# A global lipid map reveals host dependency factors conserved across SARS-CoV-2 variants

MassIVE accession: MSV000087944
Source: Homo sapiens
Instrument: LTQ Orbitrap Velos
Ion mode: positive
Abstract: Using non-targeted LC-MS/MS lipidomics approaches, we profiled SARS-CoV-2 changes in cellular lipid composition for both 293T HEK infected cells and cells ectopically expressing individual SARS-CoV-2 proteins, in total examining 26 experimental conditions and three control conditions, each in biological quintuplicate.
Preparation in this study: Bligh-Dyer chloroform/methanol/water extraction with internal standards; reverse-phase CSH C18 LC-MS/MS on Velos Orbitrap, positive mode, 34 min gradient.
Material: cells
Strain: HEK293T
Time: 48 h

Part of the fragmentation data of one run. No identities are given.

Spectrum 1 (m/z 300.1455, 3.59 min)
S > 30 %: 273.2525, 282.2401, 283.3086
M 10–30 %: 92.9183, 201.0186, 204.2551, 226.2392, 227.2477, 254.3004, 269.3173

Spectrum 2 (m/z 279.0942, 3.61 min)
S > 30 %: 195.1743, 205.1030
M 10–30 %: 89.0877, 133.0954, 173.1796, 177.0403, 261.2661
W ≤ 10 %: 123.1306, 220.2026, 220.9330

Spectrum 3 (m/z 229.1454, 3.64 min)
S > 30 %: 147.0858, 211.1229
M 10–30 %: 83.0380, 169.1595, 183.0905, 201.0339, 212.2344
W ≤ 10 %: 69.0877, 115.1002, 155.1042

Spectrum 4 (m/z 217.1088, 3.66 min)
S > 30 %: 155.1747, 173.2141, 199.2064
M 10–30 %: 111.0790, 158.0233, 176.0926
W ≤ 10 %: 129.0349, 157.1735, 175.2028, 199.9915

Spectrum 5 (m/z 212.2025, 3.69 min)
S > 30 %: 179.2051, 194.2383
M 10–30 %: 153.0345, 171.1044
W ≤ 10 %: 126.1158

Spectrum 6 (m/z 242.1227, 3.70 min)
S > 30 %: 224.1974, 225.1988
M 10–30 %: 84.0910, 86.1227, 196.2285, 206.2278
W ≤ 10 %: 81.0255, 181.1702, 197.1510, 207.0457

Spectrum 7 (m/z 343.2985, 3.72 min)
S > 30 %: 282.2433, 343.2964
W ≤ 10 %: 114.9861, 126.9435, 215.2563, 215.2750, 229.7445, 234.1900, 321.4000, 329.2011

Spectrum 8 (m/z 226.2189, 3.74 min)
S > 30 %: 100.1083, 167.1338, 194.1820, 208.2418
M 10–30 %: 112.1501, 163.1964
W ≤ 10 %: 149.1895

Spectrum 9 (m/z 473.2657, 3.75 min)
S > 30 %: 357.2416, 399.1204, 413.1006, 415.2513, 455.2914, 456.3208
M 10–30 %: 205.1932, 261.0968, 355.2194, 391.0363

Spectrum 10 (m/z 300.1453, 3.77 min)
S > 30 %: 283.3106
M 10–30 %: 226.2204, 231.0862, 232.0654, 240.1674, 268.8095, 271.1443
W ≤ 10 %: 183.8457, 227.0880, 257.0682

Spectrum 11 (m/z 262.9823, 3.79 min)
S > 30 %: 104.9229, 245.2393
M 10–30 %: 134.9369, 165.0826, 203.1374, 207.2184, 221.2337, 227.2204
W ≤ 10 %: 122.0654, 150.0500

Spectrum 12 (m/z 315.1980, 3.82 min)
S > 30 %: 187.2024
M 10–30 %: 254.3088, 269.2101
W ≤ 10 %: 118.9979, 209.1549, 217.1481, 227.2335, 257.3182, 297.3229, 298.2772

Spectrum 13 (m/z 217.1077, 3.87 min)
S > 30 %: 155.0976, 157.9712, 173.0696, 199.1729
M 10–30 %: 111.0348, 135.1673
W ≤ 10 %: 128.0100, 130.0219, 171.0919, 181.1216

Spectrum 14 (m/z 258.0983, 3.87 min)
S > 30 %: 258.0970
W ≤ 10 %: 103.1362, 208.9030, 211.1726, 242.2133

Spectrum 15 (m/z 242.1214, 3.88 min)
S > 30 %: 224.2661, 225.2280
M 10–30 %: 94.9979, 171.1423
W ≤ 10 %: 114.1330, 142.1529, 157.0188, 173.1927, 174.1018

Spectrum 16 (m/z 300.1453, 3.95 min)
S > 30 %: 281.3040, 282.3335, 283.2870
M 10–30 %: 145.1680, 225.1237, 257.1888
W ≤ 10 %: 159.1160, 244.0550, 256.2571, 264.9691

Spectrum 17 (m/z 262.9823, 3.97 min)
S > 30 %: 105.1381, 181.0420, 244.7939
M 10–30 %: 125.1179, 183.2099, 189.1175, 193.1320, 206.1589, 221.1225, 221.9597

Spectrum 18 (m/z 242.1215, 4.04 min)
S > 30 %: 207.1674, 225.2085
M 10–30 %: 183.0600, 189.1654

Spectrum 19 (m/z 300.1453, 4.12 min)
S > 30 %: 238.2038, 268.2170, 281.2545, 282.3095, 283.2671
M 10–30 %: 106.1187, 169.1428, 181.9133, 226.2348, 256.9980

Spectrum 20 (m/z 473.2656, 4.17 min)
S > 30 %: 355.1392, 357.0853, 391.2119, 399.3110, 401.3274, 409.3499, 413.0854, 415.0722, 455.4735, 456.4157

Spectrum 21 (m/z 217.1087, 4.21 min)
S > 30 %: 155.0800, 173.1634, 199.1601
M 10–30 %: 181.1381
W ≤ 10 %: 93.0607, 134.9383, 147.0599, 157.9592, 159.1831

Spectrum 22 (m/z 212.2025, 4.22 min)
S > 30 %: 86.0986
M 10–30 %: 112.0307
W ≤ 10 %: 140.1866, 180.1129

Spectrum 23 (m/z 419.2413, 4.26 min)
S > 30 %: 127.0882, 149.0172, 275.1700, 401.2613
M 10–30 %: 166.9912, 293.2835, 295.1320, 361.2168, 383.2727
W ≤ 10 %: 337.0867

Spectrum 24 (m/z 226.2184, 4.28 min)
S > 30 %: 86.1033, 140.1370, 155.1658, 166.2061, 209.1184
M 10–30 %: 107.1474, 136.0887, 141.1048, 167.1659, 208.0872

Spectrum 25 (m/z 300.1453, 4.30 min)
S > 30 %: 129.0912, 170.0800, 232.1720, 238.2424, 254.2824, 269.3156, 283.2372
M 10–30 %: 225.1628, 240.1285, 242.9681

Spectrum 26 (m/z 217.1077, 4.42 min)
S > 30 %: 155.0729, 173.1064, 175.9048, 199.0742
M 10–30 %: 130.1227, 157.9419
W ≤ 10 %: 111.1133, 133.0618, 174.0701, 189.1870

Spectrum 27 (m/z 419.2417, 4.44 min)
S > 30 %: 149.1771, 275.1812, 292.9742, 401.4168, 410.4019
M 10–30 %: 337.0978, 345.3461, 359.1194, 378.2096, 402.2004

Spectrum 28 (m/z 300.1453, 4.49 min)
S > 30 %: 154.0925, 170.1960, 193.2068, 199.2462, 208.1693, 242.2801, 257.1199, 258.2665, 265.2108, 283.3456

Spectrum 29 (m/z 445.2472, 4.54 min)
S > 30 %: 429.1271
M 10–30 %: 341.1415, 363.0746, 387.1687, 437.0482
W ≤ 10 %: 124.9888, 195.9507, 384.4212, 388.0356, 426.4536

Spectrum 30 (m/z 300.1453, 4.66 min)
S > 30 %: 282.2997, 283.2365
M 10–30 %: 238.2103, 243.2670, 257.3171, 258.9471, 268.2461
W ≤ 10 %: 169.1409, 225.2193, 226.2687

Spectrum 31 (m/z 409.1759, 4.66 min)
S > 30 %: 237.1956, 252.2293, 327.0405, 349.2622, 351.9378, 373.3847, 378.4485, 391.2648
M 10–30 %: 279.1722, 377.3140

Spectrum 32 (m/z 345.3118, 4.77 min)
S > 30 %: 119.1264, 284.2983
M 10–30 %: 326.7880
W ≤ 10 %: 263.0688, 266.3303, 271.2818, 285.3144, 287.1411, 303.3373, 318.1322

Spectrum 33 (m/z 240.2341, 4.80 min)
S > 30 %: 99.9130, 180.1431, 193.2149, 198.0808, 223.2478
M 10–30 %: 120.1041, 133.1677, 134.1556, 143.0986
W ≤ 10 %: 169.2079

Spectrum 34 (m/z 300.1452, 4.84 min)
S > 30 %: 300.1452
W ≤ 10 %: 105.0637, 117.1549, 133.0671, 140.8260, 158.0174, 220.7444, 295.2785

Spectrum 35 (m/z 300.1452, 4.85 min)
S > 30 %: 238.2710, 257.2854, 282.3508, 283.3203
M 10–30 %: 211.2101
W ≤ 10 %: 95.1321, 207.1819, 222.2052, 226.0916, 269.3052

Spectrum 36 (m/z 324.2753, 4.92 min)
S > 30 %: 307.3109
M 10–30 %: 263.2723, 278.3344
W ≤ 10 %: 139.0019, 205.9669, 209.2205, 223.1534, 262.2189, 282.3389, 305.3523

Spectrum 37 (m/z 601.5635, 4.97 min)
S > 30 %: 301.3368, 584.3482
M 10–30 %: 457.3074, 484.2396, 517.1627, 519.2397, 541.1989, 583.1459
W ≤ 10 %: 479.1830, 557.0864

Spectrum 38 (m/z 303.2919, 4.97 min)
S > 30 %: 241.2361, 242.2390, 303.2911
M 10–30 %: 240.2322
W ≤ 10 %: 220.9711

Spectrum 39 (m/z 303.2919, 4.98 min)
S > 30 %: 241.2842, 242.2882
M 10–30 %: 240.2984

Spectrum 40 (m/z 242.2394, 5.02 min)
S > 30 %: 242.2392
W ≤ 10 %: 100.0256, 207.1361

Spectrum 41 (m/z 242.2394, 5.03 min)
S > 30 %: 207.2149, 225.1700
M 10–30 %: 100.0919, 142.1543, 170.1701, 197.0612, 223.2755
W ≤ 10 %: 111.0216, 183.2244, 222.2629

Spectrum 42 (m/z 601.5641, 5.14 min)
S > 30 %: 257.2448, 295.0509, 301.3407, 516.3121, 519.2228, 541.2891, 543.3326, 557.1531, 566.0989, 584.4749

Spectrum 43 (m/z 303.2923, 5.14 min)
S > 30 %: 242.2393, 303.2904
M 10–30 %: 220.9718, 240.2331, 241.2362
W ≤ 10 %: 98.0382, 202.7684

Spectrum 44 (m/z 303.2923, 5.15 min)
S > 30 %: 241.2407, 242.2440
M 10–30 %: 240.2894
W ≤ 10 %: 221.0265, 285.2460

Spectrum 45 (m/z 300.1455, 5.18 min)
S > 30 %: 300.1453
W ≤ 10 %: 90.0551, 107.9916, 122.9958, 223.1584, 229.2486, 240.0890, 282.2440

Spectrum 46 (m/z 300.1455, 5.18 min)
S > 30 %: 282.3210
M 10–30 %: 90.1031
W ≤ 10 %: 99.1263, 172.0794, 199.2307, 213.1868, 254.3034, 265.1550, 283.2324, 285.6830

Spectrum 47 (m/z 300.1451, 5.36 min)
S > 30 %: 300.1451
W ≤ 10 %: 94.0601, 104.8530, 108.9548, 142.9143, 146.9610, 177.9552, 239.0085, 277.7368

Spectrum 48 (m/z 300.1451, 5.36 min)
S > 30 %: 282.2749, 283.2708
M 10–30 %: 219.2221
W ≤ 10 %: 188.2088, 190.2265, 198.1354, 209.1139, 238.2992, 239.2450, 281.2882

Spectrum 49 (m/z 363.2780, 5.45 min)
S > 30 %: 266.2484, 302.2251
M 10–30 %: 363.2782
W ≤ 10 %: 104.9929, 134.0427, 149.0244, 204.9414, 266.2256, 327.3015, 343.9025

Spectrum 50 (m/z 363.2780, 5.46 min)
S > 30 %: 302.2422, 327.2816
M 10–30 %: 266.3034
W ≤ 10 %: 99.0865, 149.0484, 205.1094, 247.2204, 265.1863, 303.0829, 345.3055

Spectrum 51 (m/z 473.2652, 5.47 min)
S > 30 %: 241.0166, 320.7274, 368.1172, 391.1608, 408.7993, 455.3799, 456.4228
M 10–30 %: 311.2477, 415.3278, 464.8807

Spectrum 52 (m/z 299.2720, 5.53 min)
S > 30 %: 238.2730, 281.1834
M 10–30 %: 100.1391, 193.2395, 240.2732, 253.2881, 263.2479
W ≤ 10 %: 95.1087, 186.1382, 257.1613

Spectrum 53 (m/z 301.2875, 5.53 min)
S > 30 %: 240.2328
M 10–30 %: 301.2856
W ≤ 10 %: 240.1866

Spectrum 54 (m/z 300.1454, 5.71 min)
S > 30 %: 300.1451
W ≤ 10 %: 99.0916, 100.0947, 117.1020, 183.1469, 241.2347, 242.0470, 260.7480, 272.2762, 282.8345

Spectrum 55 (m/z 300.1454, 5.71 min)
S > 30 %: 99.0592, 271.2635, 272.2234
M 10–30 %: 123.0889, 240.1778, 281.3035, 283.3293
W ≤ 10 %: 254.2407, 255.2147, 265.3134

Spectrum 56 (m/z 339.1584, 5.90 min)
S > 30 %: 142.9386, 339.1579
W ≤ 10 %: 170.1329, 201.9187, 240.7980, 281.8809, 302.2153, 323.8515

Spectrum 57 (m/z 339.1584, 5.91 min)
S > 30 %: 142.9863, 265.2709, 303.3624, 321.2663
M 10–30 %: 238.1981, 279.2891, 280.9484, 322.3441
W ≤ 10 %: 129.0200, 181.0591

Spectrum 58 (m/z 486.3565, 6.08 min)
S > 30 %: 399.2215, 469.4190
M 10–30 %: 468.5504
W ≤ 10 %: 359.2079, 360.2112, 371.3410, 399.9123, 401.4559, 428.5116, 477.9472

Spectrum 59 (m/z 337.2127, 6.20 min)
S > 30 %: 205.2196, 279.0585, 319.2563
M 10–30 %: 161.1559, 211.1310, 263.3165, 266.2859, 291.1571, 301.3387, 306.8439

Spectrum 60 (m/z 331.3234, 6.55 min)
S > 30 %: 269.2674, 270.2707
M 10–30 %: 268.2643
W ≤ 10 %: 145.8911, 221.0984, 286.7438, 292.3379

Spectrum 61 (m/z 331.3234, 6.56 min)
S > 30 %: 269.3424, 270.3291
M 10–30 %: 268.3596

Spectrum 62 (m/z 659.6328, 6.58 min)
S > 30 %: 329.3609, 459.2054, 577.1406, 599.2632, 641.6233, 642.5292
M 10–30 %: 269.3212, 365.3417, 539.3500, 591.1434

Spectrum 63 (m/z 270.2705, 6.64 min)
S > 30 %: 211.1924, 212.2341, 252.1855
M 10–30 %: 96.1239, 253.3197
W ≤ 10 %: 95.0682, 110.0180, 112.0019, 197.2003, 213.0023

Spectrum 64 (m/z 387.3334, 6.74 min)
S > 30 %: 329.3487
M 10–30 %: 85.1200, 124.0878, 255.2966, 328.3055, 331.2246, 369.2797, 378.2484
W ≤ 10 %: 239.0505, 368.4312

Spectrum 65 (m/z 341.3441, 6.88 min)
S > 30 %: 84.0733, 85.0853
M 10–30 %: 114.0238, 115.0275
W ≤ 10 %: 86.1056, 108.0278, 129.1472, 281.2772, 291.1948, 292.1961

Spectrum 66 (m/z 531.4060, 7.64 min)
S > 30 %: 184.0738, 185.0773
M 10–30 %: 186.0782
W ≤ 10 %: 104.1072, 105.1111, 184.0452, 472.2824, 513.3975, 531.4116

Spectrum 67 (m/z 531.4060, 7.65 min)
S > 30 %: 184.0710, 185.0625, 512.4846, 513.4580
M 10–30 %: 186.0572
W ≤ 10 %: 125.0099, 472.4360, 511.6009

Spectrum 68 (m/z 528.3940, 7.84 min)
S > 30 %: 104.1069, 184.0735
M 10–30 %: 131.9377, 511.3904
W ≤ 10 %: 241.8893, 246.1405, 365.3198, 380.7911, 441.2238, 450.0985

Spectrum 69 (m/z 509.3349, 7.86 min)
S > 30 %: 120.9662, 164.0084, 346.3333, 466.2921
M 10–30 %: 368.3154
W ≤ 10 %: 135.1171, 145.9982, 195.0026, 448.2805, 509.3284

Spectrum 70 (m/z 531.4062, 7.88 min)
S > 30 %: 104.1071, 184.0737
M 10–30 %: 105.1104, 185.0772
W ≤ 10 %: 186.0781, 258.1106, 347.3368, 512.3929, 513.3960, 531.4019

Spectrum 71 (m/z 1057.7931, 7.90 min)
S > 30 %: 104.1071, 184.0736, 529.4001
M 10–30 %: 511.3895
W ≤ 10 %: 125.0000, 258.1106, 346.3336, 528.3945, 530.4033, 543.4149

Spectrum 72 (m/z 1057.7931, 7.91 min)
S > 30 %: 529.7050, 632.7097
M 10–30 %: 511.4948, 543.4518
W ≤ 10 %: 510.5848, 528.7264, 530.5151, 633.4895, 998.7445

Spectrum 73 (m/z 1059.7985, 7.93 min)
S > 30 %: 104.1070, 184.0735, 529.3997, 530.4029, 531.4056
M 10–30 %: 105.1102, 185.0770
W ≤ 10 %: 186.0782, 511.3890, 512.3939

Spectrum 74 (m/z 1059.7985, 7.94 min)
S > 30 %: 529.3877, 530.4189, 531.4117
M 10–30 %: 511.4150, 512.4191, 632.5287, 633.5117, 634.5119
W ≤ 10 %: 513.4783, 544.4756

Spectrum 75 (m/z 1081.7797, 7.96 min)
S > 30 %: 104.1071, 492.3080, 493.3120, 494.3143, 552.3853
M 10–30 %: 105.1105, 551.3817, 553.3878
W ≤ 10 %: 146.9811, 545.4291

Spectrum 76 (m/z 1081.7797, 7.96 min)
S > 30 %: 551.3354, 552.3668, 553.3528
M 10–30 %: 492.2216, 493.2574
W ≤ 10 %: 494.3644, 543.5244, 544.5186, 545.4317, 633.4921

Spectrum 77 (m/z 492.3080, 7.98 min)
S > 30 %: 492.3083
M 10–30 %: 146.9820, 346.3337
W ≤ 10 %: 176.9923, 368.3154, 448.2818

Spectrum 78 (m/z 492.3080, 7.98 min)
S > 30 %: 146.9298, 346.3555, 368.4256, 448.3102
M 10–30 %: 474.5758
W ≤ 10 %: 157.1747, 369.3874, 431.2231, 473.5761, 475.5299

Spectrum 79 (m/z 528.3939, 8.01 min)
S > 30 %: 184.0350, 510.4295
M 10–30 %: 511.4080
W ≤ 10 %: 470.2227, 509.6170

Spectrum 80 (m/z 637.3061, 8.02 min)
S > 30 %: 581.1227, 581.8534
M 10–30 %: 525.2828
W ≤ 10 %: 579.9864

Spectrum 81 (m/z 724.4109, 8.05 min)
S > 30 %: 706.6600, 707.5783
M 10–30 %: 635.7841, 637.4120, 705.8115
W ≤ 10 %: 277.1725, 433.4581, 602.0421, 662.6082, 708.2561

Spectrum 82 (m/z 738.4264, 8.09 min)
S > 30 %: 413.4927, 608.3609, 678.5074, 696.2906, 720.6457, 721.6161
M 10–30 %: 297.1196, 486.0518, 488.0668, 706.6494

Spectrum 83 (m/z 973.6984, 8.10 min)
S > 30 %: 487.3414
M 10–30 %: 346.3202, 469.3776
W ≤ 10 %: 468.4279, 486.2915, 488.5873, 912.6813

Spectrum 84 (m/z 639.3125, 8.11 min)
S > 30 %: 527.1870, 582.2468, 583.2500
M 10–30 %: 526.1842
W ≤ 10 %: 393.0868, 394.0888, 395.0923, 471.1241, 525.1819, 581.2430

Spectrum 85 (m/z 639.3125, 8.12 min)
S > 30 %: 582.6069, 583.5306
M 10–30 %: 581.4912
W ≤ 10 %: 526.3151, 527.3059

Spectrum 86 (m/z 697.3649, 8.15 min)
S > 30 %: 637.4036
M 10–30 %: 255.2496, 508.6737, 541.3652, 582.5868, 599.6660, 638.5614, 651.5394, 678.3057, 680.6486

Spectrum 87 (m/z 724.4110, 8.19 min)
S > 30 %: 663.9836, 707.5010
M 10–30 %: 642.9208, 650.5121, 701.2328
W ≤ 10 %: 271.1661, 550.6279, 625.9983, 664.7168, 706.6287

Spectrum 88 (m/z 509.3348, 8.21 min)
S > 30 %: 448.3470, 466.3459
M 10–30 %: 491.4486
W ≤ 10 %: 184.1565, 447.4474, 465.4804, 467.1198, 490.5375

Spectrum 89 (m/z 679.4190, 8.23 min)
S > 30 %: 661.4179, 662.4731
M 10–30 %: 401.2588
W ≤ 10 %: 177.1264, 323.2569, 379.4465, 535.3628, 618.5197, 621.4097, 636.4812

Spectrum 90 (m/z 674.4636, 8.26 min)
S > 30 %: 545.1898, 600.7050, 601.3928, 656.5872, 657.4268
M 10–30 %: 531.5214, 543.5187, 583.4519, 592.4700, 639.5353

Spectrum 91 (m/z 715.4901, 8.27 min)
S > 30 %: 459.2767, 527.5250, 657.4183, 696.7034
M 10–30 %: 552.4644, 565.2422, 612.3912, 630.3513, 658.6611, 697.6544

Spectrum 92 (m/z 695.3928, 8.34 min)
S > 30 %: 639.4106, 677.5425
M 10–30 %: 411.1096, 470.3260, 506.2749, 613.2743, 615.2573, 635.4077, 664.0085, 665.1667

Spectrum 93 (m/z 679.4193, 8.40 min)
S > 30 %: 662.4611
M 10–30 %: 661.3323
W ≤ 10 %: 299.3723, 310.1811, 335.3749, 362.4362, 597.2792, 618.4868, 619.4598, 621.4420

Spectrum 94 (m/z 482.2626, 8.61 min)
S > 30 %: 167.9802, 421.2100, 482.2615
M 10–30 %: 104.1070
W ≤ 10 %: 133.0857, 143.8118, 184.9328, 275.8898, 439.2188, 462.8275

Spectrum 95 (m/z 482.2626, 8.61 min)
S > 30 %: 421.2241
M 10–30 %: 168.0775, 465.3266
W ≤ 10 %: 104.0913, 283.2438, 421.9170, 464.3351

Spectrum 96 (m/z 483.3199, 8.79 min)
S > 30 %: 227.2686, 401.3317, 465.5388, 466.4552
M 10–30 %: 283.2488, 301.3683, 362.3241, 370.7015, 464.5390, 468.2470

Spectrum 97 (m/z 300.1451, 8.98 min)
S > 30 %: 300.1450
W ≤ 10 %: 125.8695, 203.0355, 222.1041, 223.1897, 231.9977, 256.8416, 268.2644, 272.2938, 282.2788

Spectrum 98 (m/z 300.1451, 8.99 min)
S > 30 %: 282.2756
M 10–30 %: 283.2938
W ≤ 10 %: 136.0594, 144.1603, 151.0991, 199.0261, 212.1956, 254.2802, 256.0763, 272.3051

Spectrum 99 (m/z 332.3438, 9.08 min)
S > 30 %: 106.1461, 200.1653, 258.1857, 287.7260, 314.1782
M 10–30 %: 87.9743, 129.0801, 274.0957, 290.2603
W ≤ 10 %: 315.0341

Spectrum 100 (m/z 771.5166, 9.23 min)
S > 30 %: 529.6754, 530.3546, 642.4749, 667.9185, 689.2936, 700.3623, 703.2598, 711.0669, 735.7250, 753.4595

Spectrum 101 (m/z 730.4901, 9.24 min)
S > 30 %: 545.0358, 583.3235, 600.7164, 601.3485, 713.5504
M 10–30 %: 489.1662, 527.2778, 599.4685, 657.2496, 695.4790

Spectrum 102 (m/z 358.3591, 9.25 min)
S > 30 %: 268.2599, 297.3269, 340.3185
M 10–30 %: 88.0664, 145.1515, 287.2784, 313.3881
W ≤ 10 %: 136.1319, 287.8791, 299.1600

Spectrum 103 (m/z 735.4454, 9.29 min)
S > 30 %: 457.2880, 661.4966
M 10–30 %: 301.2446, 435.2532, 527.3363, 581.3893, 667.3082, 691.2231, 700.2940
W ≤ 10 %: 591.2741

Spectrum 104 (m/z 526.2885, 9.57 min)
S > 30 %: 465.2358, 526.2891
M 10–30 %: 167.9801
W ≤ 10 %: 185.9919, 465.1794, 483.2458

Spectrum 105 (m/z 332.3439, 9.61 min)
S > 30 %: 122.0984, 314.3344
M 10–30 %: 229.2816, 234.9567, 244.1726, 272.1146, 274.0970, 275.0244, 286.3365, 315.1198

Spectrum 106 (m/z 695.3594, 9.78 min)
S > 30 %: 364.4059
M 10–30 %: 338.2682, 365.3583, 453.2968, 676.6701
W ≤ 10 %: 439.0206, 471.1910, 537.5646, 613.2590, 677.5251

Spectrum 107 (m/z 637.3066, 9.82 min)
S > 30 %: 392.9808, 581.2314
M 10–30 %: 337.0516, 525.1734, 619.4450
W ≤ 10 %: 183.9987, 394.0853, 412.9945, 469.1870, 618.3181

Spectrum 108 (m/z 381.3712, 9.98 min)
S > 30 %: 188.1613, 190.7764, 197.1494, 276.7141, 356.7393

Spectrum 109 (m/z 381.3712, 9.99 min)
S > 30 %: 363.2752, 364.3568
M 10–30 %: 346.3443
W ≤ 10 %: 109.0979, 309.2979, 321.0399, 322.2341, 345.2982, 353.4267, 365.0763

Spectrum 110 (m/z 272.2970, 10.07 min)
S > 30 %: 135.1110
M 10–30 %: 82.0258, 111.1264, 124.1574, 152.1977, 170.0982, 198.2544
W ≤ 10 %: 129.0999, 139.1703, 144.1586

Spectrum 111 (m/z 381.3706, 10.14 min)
S > 30 %: 93.1148, 169.7990, 208.8408, 218.9502, 317.8671, 372.7242

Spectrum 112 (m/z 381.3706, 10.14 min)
S > 30 %: 363.3166, 364.3586
M 10–30 %: 223.2349, 277.0364, 279.2453, 320.9665, 322.1995, 323.2001
W ≤ 10 %: 186.2018, 308.8185

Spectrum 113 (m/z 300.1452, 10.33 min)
S > 30 %: 300.1449
W ≤ 10 %: 99.0167, 134.8590, 196.1751, 257.7903, 268.2644, 282.2812

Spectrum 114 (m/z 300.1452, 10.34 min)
S > 30 %: 268.2866, 283.2437
M 10–30 %: 109.0826, 266.2036
W ≤ 10 %: 212.1066, 223.1673, 226.2630, 242.0382, 254.2861, 265.3060

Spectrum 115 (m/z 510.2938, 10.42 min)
S > 30 %: 167.9801, 449.2412, 510.2934
W ≤ 10 %: 104.1073, 184.0724, 185.9903, 355.2492, 365.3468, 385.8549, 467.2525

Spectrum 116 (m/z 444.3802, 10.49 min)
S > 30 %: 311.3773, 386.4393, 425.7333, 427.4858
M 10–30 %: 216.0825, 312.2684, 325.3936, 383.2769, 385.3089, 387.3541

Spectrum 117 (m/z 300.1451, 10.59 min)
S > 30 %: 300.1452
W ≤ 10 %: 92.9148, 107.9402, 178.9153, 212.2302, 268.2645, 269.2673, 282.2803, 284.8505

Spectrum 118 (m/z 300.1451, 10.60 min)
S > 30 %: 269.3079, 283.3095
M 10–30 %: 158.1046, 226.2776, 240.0674, 284.1530
W ≤ 10 %: 199.0311, 217.2775, 225.0302, 241.2464
